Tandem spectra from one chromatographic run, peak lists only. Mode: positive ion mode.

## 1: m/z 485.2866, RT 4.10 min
134.0962,884 / 135.1005,84 / 199.1488,173 / 213.1674,84 / 217.1235,73 / 223.0950,84 / 241.1921,74 / 247.1814,161 / 275.1789,220 / 319.2444,166 /
337.2554,229 / 338.2542,191 / 412.2826,371 / 413.2767,182 / 414.2657,117 / 420.2823,1000 / 421.2834,155 / 430.2948,331 / 431.2991,131 / 432.3000,87 /
448.3108,263 / 449.3054,124 / 466.3181,260 / 467.3158,143 / 468.2329,133 / 468.2625,81 / 470.2859,152 / 485.2873,363

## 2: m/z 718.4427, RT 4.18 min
209.1359,52 / 210.1002,43 / 213.1676,41 / 229.1597,46 / 319.2404,68 / 320.2410,61 / 337.2511,238 / 338.2561,62 / 412.2835,571 / 413.2866,226 /
430.2953,329 / 431.2979,88 / 432.3054,42 / 448.3052,202 / 449.3087,54 / 466.3140,480 / 467.3154,171 / 485.2898,102 / 485.7947,52 / 488.2963,96 /
504.2624,1000 / 505.2652,300 / 506.2722,78 / 507.2674,61 / 508.2535,85 / 522.2723,125 / 523.2714,76 / 718.4470,197

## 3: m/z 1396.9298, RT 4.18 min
337.2513,26 / 338.2546,23 / 412.2838,480 / 413.2867,143 / 414.2902,49 / 430.2948,639 / 431.2972,184 / 432.3018,30 / 448.3051,426 / 448.3801,24 /
449.3069,186 / 450.3137,25 / 466.3162,1000 / 467.3197,286 / 468.3218,58 / 931.6238,648 / 932.6277,433 / 933.6290,204 / 934.6177,23 / 1396.9250,67

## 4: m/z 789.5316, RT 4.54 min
114.1272,873 / 115.1309,84 / 124.1105,40 / 128.0834,40 / 152.1076,134 / 154.1226,99 / 184.1303,126 / 186.1487,64 / 202.1474,54 / 210.1123,41 /
318.1681,125 / 319.1733,76 / 324.2175,93 / 350.1975,403 / 351.1981,128 / 472.2679,387 / 473.2687,187 / 503.3223,43 / 504.2927,52 / 505.3061,48 /
519.2096,41 / 531.3128,44 / 535.3334,50 / 609.4542,140 / 610.4572,50 / 757.5108,298 / 758.5087,190 / 789.5360,1000

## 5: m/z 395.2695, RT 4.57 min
65.0848,63 / 114.1281,764 / 115.1318,71 / 152.1074,508 / 184.1330,1000 / 185.1381,178 / 186.1514,112 / 209.0528,54 / 214.1431,69 / 215.1438,55 /
221.1823,104 / 227.2173,51 / 251.1261,59 / 252.1230,59 / 255.2055,178 / 256.2032,111 / 296.2311,56 / 299.0525,61 / 312.2412,142 / 312.7355,53 /
338.1399,56 / 363.2498,55 / 363.4204,63 / 374.1283,54 / 379.2615,161 / 379.7635,89 / 386.2004,56 / 395.2706,146

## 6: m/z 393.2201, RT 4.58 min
97.0740,71 / 103.0517,76 / 114.1280,648 / 115.1306,93 / 124.1117,94 / 125.0584,60 / 152.1090,290 / 153.1079,83 / 154.1219,57 / 180.8228,63 /
184.1325,1000 / 185.1362,125 / 186.1495,83 / 206.1842,67 / 221.1793,51 / 227.2111,86 / 255.2096,234 / 256.2089,94 / 263.1661,46 / 276.1555,62 /
312.2375,173 / 318.1693,96 / 360.1888,54 / 369.1833,58 / 379.2580,192 / 379.7668,88 / 380.2708,66 / 391.2152,55

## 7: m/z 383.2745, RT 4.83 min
137.1097,58 / 138.0989,62 / 147.9613,60 / 203.0403,61 / 249.0373,60 / 255.1252,61 / 257.0374,46 / 296.1768,59 / 340.3775,59 / 373.0023,59 /
381.2636,514 / 383.2758,1000

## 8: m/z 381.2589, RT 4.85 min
151.1205,46 / 193.1239,44 / 257.0490,67 / 281.1815,47 / 291.0684,42 / 303.1692,44 / 319.1230,42 / 378.2484,73 / 379.1536,51 / 379.1981,33 /
379.2446,113 / 381.2595,1000

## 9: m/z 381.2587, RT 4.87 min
84.0239,58 / 197.0462,57 / 221.1594,54 / 257.0457,79 / 261.0714,66 / 277.1608,57 / 297.1395,79 / 300.3708,59 / 311.1894,40 / 352.9749,56 /
379.1417,57 / 379.2475,117 / 381.2609,1000

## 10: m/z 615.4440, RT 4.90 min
100.1131,406 / 101.1166,87 / 119.0905,75 / 120.0799,126 / 134.0963,1000 / 135.1007,105 / 156.1004,66 / 196.9988,84 / 202.1584,178 / 221.1358,75 /
247.1804,740 / 248.1873,100 / 268.2639,78 / 273.2161,124 / 275.1758,146 / 276.1719,50 / 381.2779,53 / 402.2733,909 / 403.2790,179 / 404.2802,66 /
456.3206,88 / 457.3373,66 / 470.3407,94 / 537.1857,79 / 547.3861,237 / 548.3871,142 / 613.2769,51 / 615.4523,455

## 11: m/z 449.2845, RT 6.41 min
156.0735,68 / 186.0815,82 / 270.1757,76 / 305.0679,61 / 317.1816,51 / 317.8342,94 / 342.2395,57 / 433.3354,81 / 449.2851,1000

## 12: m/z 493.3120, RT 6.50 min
155.0663,52 / 186.0817,36 / 213.0406,36 / 214.1131,45 / 230.1074,40 / 341.0989,45 / 372.8672,58 / 401.1062,56 / 437.2396,73 / 445.2146,65 /
493.3132,1000

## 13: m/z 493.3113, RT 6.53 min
221.1412,61 / 243.1187,62 / 265.9166,61 / 300.0050,61 / 381.1910,157 / 439.1340,61 / 445.0847,65 / 493.3135,1000

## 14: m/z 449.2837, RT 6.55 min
131.0008,76 / 149.9588,81 / 231.1056,82 / 306.0880,77 / 337.1593,108 / 446.3771,51 / 447.2819,53 / 449.2877,1000

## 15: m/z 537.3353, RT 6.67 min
142.0595,49 / 170.0911,58 / 186.0862,26 / 199.0920,56 / 200.1080,52 / 284.0667,24 / 349.0137,38 / 361.1859,38 / 380.2000,37 / 394.3756,38 /
507.6002,40 / 535.1539,65 / 537.3391,1000

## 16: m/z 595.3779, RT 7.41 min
155.0758,94 / 171.0661,60 / 436.1422,79 / 509.2705,101 / 552.4891,79 / 592.4366,118 / 595.3777,1000

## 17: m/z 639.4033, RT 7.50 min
159.1128,28 / 201.1405,39 / 215.1436,55 / 273.0468,33 / 295.0794,26 / 307.0254,41 / 333.2022,64 / 369.2975,38 / 373.2544,31 / 442.0859,26 /
469.1379,43 / 493.4078,38 / 553.2841,33 / 554.3070,49 / 579.2217,33 / 604.2667,28 / 619.4307,32 / 637.4553,34 / 639.4057,1000

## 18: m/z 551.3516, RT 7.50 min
156.0799,52 / 184.1028,74 / 191.1749,63 / 227.2031,80 / 287.1425,82 / 465.2477,87 / 499.8210,62 / 522.1409,63 / 549.3705,147 / 551.3559,1000

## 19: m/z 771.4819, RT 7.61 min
279.1241,62 / 353.0755,70 / 362.3134,66 / 495.1626,67 / 771.4886,1000

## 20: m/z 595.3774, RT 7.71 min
98.0363,17 / 140.0788,13 / 155.0688,26 / 184.0742,14 / 186.0883,26 / 213.1090,16 / 214.1160,24 / 244.1277,17 / 271.1540,24 / 331.1808,12 /
346.2474,17 / 347.1810,12 / 363.0956,18 / 373.2410,13 / 463.2627,17 / 489.1642,12 / 509.2635,28 / 510.2755,22 / 533.1865,17 / 579.1884,12 /
591.4505,12 / 593.2045,16 / 595.3807,1000

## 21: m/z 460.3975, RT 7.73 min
121.0609,150 / 174.0591,108 / 199.0930,108 / 209.1126,245 / 315.1829,324 / 337.1701,195 / 338.1688,100 / 377.2055,148 / 398.2411,161 / 441.3259,467 /
442.3242,261 / 458.3284,216 / 460.3969,1000

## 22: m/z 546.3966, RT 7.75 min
121.0651,213 / 133.0836,180 / 147.0900,125 / 149.0929,114 / 150.1014,175 / 165.0942,266 / 177.1124,252 / 186.0892,144 / 221.1386,247 / 237.1188,205 /
247.2052,211 / 248.2045,136 / 292.2277,130 / 335.2599,122 / 341.2060,127 / 350.2039,186 / 353.1914,172 / 403.2335,213 / 404.2236,105 / 441.3377,111 /
465.2615,224 / 467.3687,158 / 526.4849,161 / 529.3730,1000 / 530.3729,260 / 546.3999,945

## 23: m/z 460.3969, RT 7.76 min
121.0588,70 / 125.0581,55 / 155.0679,70 / 156.0755,54 / 186.0866,132 / 199.0949,133 / 218.0822,86 / 220.1460,87 / 227.1337,60 / 315.1804,259 /
377.1860,99 / 441.3165,156 / 442.3148,102 / 458.3471,105 / 460.3984,1000

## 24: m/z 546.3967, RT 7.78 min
119.0475,116 / 121.0609,126 / 121.0840,145 / 132.0943,155 / 133.0852,246 / 135.0795,116 / 146.1091,169 / 147.0807,109 / 156.0690,126 / 158.0612,140 /
165.0939,138 / 177.1128,283 / 186.0827,116 / 205.1115,138 / 221.1341,225 / 229.0841,101 / 247.2087,314 / 259.1166,118 / 291.2289,174 / 291.2693,128 /
403.2339,312 / 404.2321,145 / 441.3194,186 / 465.2358,213 / 529.3762,691 / 530.3750,466 / 531.3810,111 / 546.3983,1000

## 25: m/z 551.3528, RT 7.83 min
111.0392,7 / 141.0488,7 / 142.0629,19 / 155.0622,9 / 156.0712,11 / 170.0924,13 / 171.0656,16 / 186.0876,14 / 199.0950,6 / 200.1006,10 /
209.0781,9 / 243.1196,7 / 259.1161,12 / 274.1324,6 / 287.1428,20 / 294.2254,11 / 303.1386,10 / 331.1734,14 / 403.8197,8 / 425.2117,28 /
426.2293,5 / 465.2470,12 / 467.2599,7 / 480.2622,8 / 493.1993,8 / 545.9389,7 / 548.3961,6 / 551.3552,1000

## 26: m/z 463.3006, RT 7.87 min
111.0441,14 / 112.0520,8 / 127.0346,30 / 142.0624,27 / 155.0656,14 / 156.0753,36 / 157.0722,13 / 162.1109,9 / 171.0597,13 / 175.0773,10 /
186.0844,17 / 199.0914,23 / 213.9370,9 / 215.0892,12 / 236.1501,14 / 243.1227,8 / 283.1184,13 / 337.1621,39 / 348.0701,10 / 377.1937,28 /
391.2050,17 / 392.2188,8 / 419.2548,11 / 441.2408,10 / 460.3992,258 / 461.3992,158 / 461.6699,9 / 463.3028,1000

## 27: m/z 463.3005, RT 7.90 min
112.0464,9 / 127.0372,12 / 144.1013,21 / 156.0723,21 / 162.1131,7 / 167.1055,10 / 171.0652,7 / 186.0901,20 / 199.0934,10 / 215.0871,14 /
218.1365,7 / 219.0990,9 / 236.1471,9 / 238.8363,9 / 243.1199,24 / 337.1606,46 / 338.1617,14 / 350.2104,9 / 377.1948,25 / 378.2057,9 /
387.2702,10 / 392.2105,8 / 424.1078,9 / 441.2113,9 / 460.3984,331 / 461.4002,218 / 461.4682,9 / 463.3026,1000

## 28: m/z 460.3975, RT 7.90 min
105.0526,23 / 111.0407,30 / 121.0641,25 / 142.0585,17 / 144.0993,24 / 147.0845,15 / 156.0731,15 / 157.0796,22 / 163.1138,20 / 165.0942,25 /
177.1070,15 / 215.0894,25 / 233.7644,18 / 237.1537,15 / 243.1183,23 / 291.2319,23 / 293.1852,18 / 315.1780,79 / 316.1836,48 / 337.1535,29 /
359.2224,23 / 377.1881,33 / 429.1714,22 / 431.1720,21 / 441.3235,35 / 442.3124,22 / 458.3524,20 / 460.3991,1000

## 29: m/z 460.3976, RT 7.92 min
111.0411,28 / 133.0892,13 / 135.9288,17 / 144.1000,16 / 156.0717,23 / 157.0813,17 / 162.1138,13 / 218.1333,14 / 236.1467,36 / 315.1755,22 /
333.1917,18 / 363.2493,15 / 387.1304,14 / 441.3208,39 / 442.3154,24 / 457.2713,17 / 458.3435,20 / 460.3999,1000

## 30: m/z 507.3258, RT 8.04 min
239.1215,48 / 335.1188,46 / 337.1049,67 / 367.3280,46 / 382.1852,79 / 432.2061,66 / 507.3298,1000

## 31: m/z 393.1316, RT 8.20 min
149.0252,109 / 173.0599,74 / 201.0536,40 / 219.0762,78 / 273.0789,38 / 297.0789,32 / 320.1361,38 / 321.0760,58 / 321.2013,47 / 323.0967,70 /
324.0678,167 / 325.0617,31 / 339.0861,565 / 339.8165,51 / 340.0968,39 / 345.0714,41 / 347.1226,41 / 349.0815,32 / 350.0872,59 / 351.0989,32 /
363.0799,61 / 375.1220,44 / 377.0918,57 / 377.2628,60 / 379.1167,59 / 391.2431,47 / 391.2846,59 / 393.1339,1000

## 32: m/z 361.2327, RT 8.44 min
192.0828,88 / 205.1053,91 / 230.1811,90 / 358.3789,54 / 359.2209,452 / 359.3683,131 / 361.2355,1000

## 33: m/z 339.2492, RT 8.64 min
107.0863,54 / 125.0969,54 / 133.0650,42 / 135.0770,59 / 147.1179,45 / 151.1180,56 / 165.1247,116 / 171.1312,42 / 177.1330,53 / 199.1286,83 /
217.1426,62 / 234.1936,61 / 257.1888,46 / 265.2111,84 / 275.2002,126 / 293.2122,1000 / 294.2120,128 / 295.2221,82 / 305.2534,44 / 321.2434,63 /
337.2276,43 / 339.2487,88

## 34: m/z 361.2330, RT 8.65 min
105.0720,48 / 259.1585,43 / 264.0647,43 / 275.1940,29 / 309.0247,44 / 341.2214,43 / 361.2355,1000

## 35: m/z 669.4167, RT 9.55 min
196.1451,67 / 215.1607,70 / 252.2264,65 / 267.1346,46 / 285.0410,82 / 345.2405,1000 / 346.2428,246 / 347.2463,121 / 349.1701,48 / 413.1730,129 /
497.3145,69 / 498.3168,63 / 512.4307,46 / 565.4105,64 / 592.1503,70 / 651.2618,43 / 652.1901,99 / 667.2760,79 / 667.4348,43 / 667.5017,60 /
669.4171,295

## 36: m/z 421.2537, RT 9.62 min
125.0628,57 / 135.0417,64 / 153.0595,62 / 171.0637,120 / 171.1389,57 / 309.1314,82 / 319.2198,92 / 361.2331,64 / 363.1571,56 / 405.1631,82 /
418.3372,69 / 419.1432,123 / 419.2500,54 / 421.2563,1000

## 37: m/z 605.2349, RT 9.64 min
285.0378,356 / 286.0391,205 / 311.0913,235 / 325.2209,211 / 476.2188,524 / 485.2336,418 / 498.2003,243 / 499.2133,819 / 500.2166,492 / 501.2285,524 /
503.2480,293 / 504.2591,295 / 515.2487,444 / 519.2395,202 / 527.2109,310 / 529.2219,388 / 531.2387,832 / 532.2443,220 / 547.2292,330 / 548.2388,328 /
549.2535,192 / 550.2568,412 / 559.2341,1000 / 560.2424,205 / 591.2575,548 / 603.2238,543 / 603.4122,373 / 605.2374,832

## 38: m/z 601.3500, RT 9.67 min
51.9440,85 / 137.0201,80 / 177.0340,79 / 231.0693,136 / 273.0423,91 / 285.0388,1000 / 286.0404,176 / 287.0578,117 / 300.1014,70 / 337.1972,96 /
341.1107,229 / 343.1148,163 / 409.1600,95 / 416.1984,96 / 447.2226,86 / 455.2922,75 / 465.2183,164 / 477.2260,122 / 488.2207,78 / 499.2092,94 /
500.2135,73 / 516.2846,118 / 518.2161,89 / 529.2396,74 / 533.2887,340 / 585.3494,96 / 599.4276,76 / 601.3480,84

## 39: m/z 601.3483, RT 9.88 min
137.0210,53 / 137.1319,50 / 283.0593,58 / 285.0408,1000 / 286.0421,145 / 321.0735,60 / 323.0899,55 / 339.0897,47 / 341.1016,240 / 342.1046,69 /
353.1034,61 / 389.1407,79 / 390.1389,64 / 391.1549,514 / 392.1588,115 / 409.1639,172 / 410.1755,69 / 445.2068,50 / 447.2137,139 / 459.2114,78 /
465.2241,159 / 515.2798,162 / 516.2797,98 / 533.2902,275 / 534.2932,153 / 583.3405,334 / 584.3477,178 / 601.3478,186

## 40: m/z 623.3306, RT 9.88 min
239.0889,46 / 282.0260,79 / 282.0557,48 / 295.0246,90 / 307.0206,176 / 308.0168,60 / 348.1930,48 / 362.0681,62 / 363.0845,466 / 365.0972,56 /
366.0921,45 / 403.1099,55 / 403.1319,64 / 415.1093,39 / 417.1337,68 / 418.1363,120 / 431.1354,54 / 432.1440,58 / 469.2190,47 / 471.1924,54 /
482.4508,53 / 485.2018,52 / 486.2018,95 / 487.2110,48 / 488.2095,40 / 592.8042,47 / 621.4119,53 / 623.3317,1000

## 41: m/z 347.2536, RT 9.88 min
75.1056,65 / 299.3889,70 / 345.2365,164 / 347.2561,1000

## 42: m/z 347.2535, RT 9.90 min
150.1464,50 / 345.2008,67 / 345.2390,117 / 347.2553,1000

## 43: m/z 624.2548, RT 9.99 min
95.0851,221 / 211.0956,221 / 257.1521,214 / 259.1269,214 / 307.0123,165 / 308.0090,202 / 311.2994,157 / 347.2575,180 / 363.0790,315 / 453.1936,232 /
459.2231,345 / 464.2236,217 / 476.2146,318 / 491.2020,596 / 501.2329,375 / 503.2439,247 / 518.1904,187 / 519.2361,273 / 531.2426,356 / 532.2316,345 /
536.2417,401 / 537.2434,345 / 549.2510,446 / 550.2553,251 / 559.2258,378 / 563.2376,206 / 591.2579,270 / 624.2535,1000

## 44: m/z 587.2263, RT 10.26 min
123.0490,71 / 217.1288,64 / 398.0100,83 / 455.2193,256 / 456.2336,94 / 457.2292,78 / 481.2025,87 / 482.2044,76 / 483.2141,256 / 484.2230,132 /
485.2262,120 / 486.2274,135 / 499.2037,74 / 500.2101,138 / 501.2279,78 / 502.2274,81 / 511.2123,83 / 512.2141,113 / 514.2283,121 / 527.2006,130 /
528.2097,93 / 529.2145,79 / 544.2595,90 / 545.2551,66 / 551.9342,66 / 585.3006,78 / 585.3896,79 / 587.2265,1000

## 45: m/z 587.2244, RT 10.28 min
199.0727,82 / 450.2257,91 / 455.2254,91 / 457.2389,124 / 477.2636,61 / 481.2021,90 / 482.2099,74 / 483.2172,205 / 484.2239,85 / 485.2411,110 /
486.2455,65 / 486.7156,87 / 511.2119,251 / 512.2119,100 / 514.2319,69 / 518.2365,64 / 527.2084,72 / 529.2208,189 / 530.2218,62 / 531.2388,155 /
555.4373,68 / 562.2308,66 / 563.2589,72 / 573.4429,97 / 585.2281,62 / 585.4388,103 / 585.5030,64 / 587.2271,1000

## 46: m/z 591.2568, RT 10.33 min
163.0397,80 / 445.2465,84 / 447.2258,36 / 448.2193,42 / 463.2436,34 / 473.2289,91 / 475.2309,38 / 487.2488,55 / 488.2621,39 / 490.2332,54 /
492.2453,35 / 503.2076,107 / 505.2156,41 / 512.2305,62 / 531.2364,199 / 532.2505,93 / 533.2556,172 / 533.3108,51 / 535.2552,99 / 562.2231,36 /
563.2575,55 / 564.2366,74 / 577.2764,54 / 588.4020,44 / 589.2458,49 / 589.3187,61 / 589.4212,100 / 591.2597,1000

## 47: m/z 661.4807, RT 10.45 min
264.2721,93 / 267.0533,82 / 311.1313,62 / 480.8101,83 / 623.3265,55 / 658.4587,63 / 659.4171,114 / 659.4751,158 / 659.5671,100 / 661.4846,1000

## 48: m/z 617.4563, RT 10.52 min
159.0791,46 / 233.1521,48 / 254.1028,52 / 271.1032,43 / 283.2692,55 / 614.8780,55 / 615.4215,39 / 615.5391,59 / 617.4589,1000

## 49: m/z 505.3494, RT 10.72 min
117.0273,45 / 145.0280,169 / 146.0303,149 / 149.0675,59 / 177.0544,1000 / 178.0585,94 / 205.1540,64 / 274.0304,70 / 503.3106,68 / 503.4146,70 /
503.4475,47

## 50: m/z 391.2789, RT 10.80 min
149.0245,111 / 391.2825,1000

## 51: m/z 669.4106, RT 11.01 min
107.0836,108 / 121.1010,181 / 149.1317,127 / 177.0165,126 / 205.1915,184 / 233.0817,242 / 271.0596,118 / 273.0453,112 / 285.0395,1000 / 286.0443,133 /
287.0539,298 / 323.0869,117 / 341.1008,344 / 342.1105,132 / 343.1156,135 / 391.1545,298 / 409.1598,147 / 411.1805,120 / 447.2186,172 / 448.2192,111 /
465.2320,156 / 533.2891,444 / 534.2961,139 / 583.3434,146 / 584.3458,104 / 601.3452,118 / 651.4044,182 / 669.4133,588

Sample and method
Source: Cyanobacteria
MS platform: maXis
Preparation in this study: Crude extracts of field-collected cyanobacteria analysed by LC-MS/MS on a Bruker maXis instrument.
Material: field-collected marine cyanobacteria crude extract
Method: maXis LC-MS/MS
Data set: Marine Cyanobacteria of Panamanian and Red Sea Origin
Tags: cyanobacteria
MassIVE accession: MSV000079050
